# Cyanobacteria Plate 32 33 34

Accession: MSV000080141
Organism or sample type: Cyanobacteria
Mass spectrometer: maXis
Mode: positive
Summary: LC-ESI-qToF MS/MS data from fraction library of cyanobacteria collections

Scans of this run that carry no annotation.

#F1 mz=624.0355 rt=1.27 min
622.029	100
540.005	11
477.983	10
475.991	8
413.979	8
331.951	6
558.019	6
624.036	5
268.983	4
243.941	4
349.957	4
186.965	4
415.975	4
332.932	3
337.101	3
245.987	3
455.991	3
353.954	3

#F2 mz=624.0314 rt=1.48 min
622.031	100
455.991	18
540.003	14
475.991	12
393.974	11
477.993	10
353.954	7
331.950	7
373.963	7
247.935	7
311.941	7
415.967	7
333.952	6
289.945	6
269.927	5
558.008	5
457.987	5
624.040	4

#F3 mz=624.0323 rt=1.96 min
622.028	100
477.991	13
540.002	12
331.953	7
558.019	6
393.971	6
624.036	5
289.945	5
413.974	4
475.994	4
541.010	4
309.952	4
351.961	4
622.181	4
415.971	4
354.941	3
269.942	3
457.986	3

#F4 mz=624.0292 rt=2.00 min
622.029	100
540.003	13
558.010	10
331.950	9
413.975	6
475.986	5
455.993	5
624.022	5
457.983	4
393.971	4
415.971	4
541.022	3
373.971	3
477.989	3
559.023	3
247.934	3
269.931	3
272.933	3

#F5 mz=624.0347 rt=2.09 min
622.029	100
540.006	14
475.995	6
477.991	6
415.972	5
393.970	4
416.951	4
455.981	4
558.020	4
349.959	4
413.971	3
331.951	3
457.989	3
624.034	3
246.924	3
309.952	3
292.927	3
289.944	2

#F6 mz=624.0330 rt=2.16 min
622.029	100
540.007	13
393.972	12
353.954	6
455.985	6
475.995	6
559.013	6
558.017	6
331.956	5
624.042	5
291.937	4
413.970	4
414.989	4
415.965	4
457.975	4
267.936	4
477.984	3
289.943	3

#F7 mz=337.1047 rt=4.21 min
337.104	100
157.067	7

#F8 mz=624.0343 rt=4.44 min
622.030	100
540.007	13
477.992	13
455.983	12
413.975	9
393.966	8
475.992	6
558.023	6
351.970	6
457.970	6
269.938	6
415.982	6
331.950	6
395.965	5
538.012	5
352.948	5
245.934	4
271.935	4

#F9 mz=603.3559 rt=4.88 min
337.102	100
338.103	16
291.194	13
313.175	11
333.203	8
571.312	7
333.169	5
338.226	5

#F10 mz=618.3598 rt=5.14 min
254.099	100
558.015	70
540.005	54
413.977	46
337.104	44
393.976	42
456.002	42
411.989	41
476.001	38
457.987	37
477.991	30
332.940	28

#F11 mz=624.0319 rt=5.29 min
622.027	100
540.004	12
558.013	11
477.986	10
393.969	6
331.957	6
455.983	6
269.934	6
475.989	6
351.958	5
416.961	5
413.972	4
250.976	3
205.991	3

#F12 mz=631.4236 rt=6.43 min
337.105	100
319.225	30
338.107	23
631.422	19
335.198	14
353.200	12
354.203	8
371.211	8
320.228	7
337.237	6
336.199	6
339.118	4
333.164	4

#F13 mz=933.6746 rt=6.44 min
341.206	100
637.440	30
342.210	23
638.443	12
343.211	5
639.440	2
319.222	2
372.219	1
632.429	1
371.199	1
640.432	1

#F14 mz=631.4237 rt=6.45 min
337.106	100
631.421	22
319.225	17
353.201	17
371.208	15
338.108	14
335.197	11
372.222	8
334.138	7
354.203	7

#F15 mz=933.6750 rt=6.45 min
341.207	100
637.440	40
342.209	26
638.445	15
319.226	7
343.211	5
633.434	5
639.437	4
632.438	4
341.322	3
631.419	3

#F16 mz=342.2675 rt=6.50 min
342.269	100
301.143	38
163.076	35

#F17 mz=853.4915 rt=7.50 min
853.495	100
497.276	7

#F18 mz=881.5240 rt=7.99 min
881.525	100
696.418	8
810.496	7
697.413	6
469.268	5
809.499	4
384.216	4
538.306	3
860.530	3

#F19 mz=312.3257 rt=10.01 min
312.326	100
102.091	10

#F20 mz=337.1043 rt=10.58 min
337.105	100
321.311	6

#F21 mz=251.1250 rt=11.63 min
172.096	100
194.079	16
251.127	10
186.111	7
47.921	6
249.155	6
112.079	4
249.113	4

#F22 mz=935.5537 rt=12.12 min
935.554	100
579.262	42
534.263	33
503.244	28
535.267	20
504.248	19
580.269	18
638.273	16
476.259	14
551.237	13
465.227	13
667.274	13
493.220	12
551.263	11
552.240	10
505.254	9
448.229	8
492.217	8

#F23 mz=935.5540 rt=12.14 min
935.554	100
579.259	45
534.265	39
503.243	29
535.267	23
580.266	18
504.248	17
465.226	15
638.270	15
552.239	12
551.233	12
476.259	9
667.281	9
477.262	8
506.275	7
452.220	6
505.254	6
466.228	6

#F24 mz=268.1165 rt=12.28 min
186.112	100
172.098	69
268.116	40
101.060	20
208.095	10
112.079	8
102.064	7
187.116	6
152.086	5
126.095	4
173.099	4

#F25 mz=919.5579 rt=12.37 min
919.559	100
578.285	34
506.262	29
536.240	29
563.263	26
492.247	19
503.244	19
519.278	19
518.231	18
491.243	18
591.259	17
564.269	15
592.261	15
504.248	15
520.280	14
478.270	14
477.262	13
622.280	13

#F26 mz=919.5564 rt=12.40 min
919.556	100
591.263	23
563.267	22
536.241	21
491.247	19
506.265	19
604.265	16
535.266	16
578.291	16
535.229	14
564.268	12
518.227	12
534.271	12
507.267	11
502.226	11
519.270	11
520.280	10
609.262	10
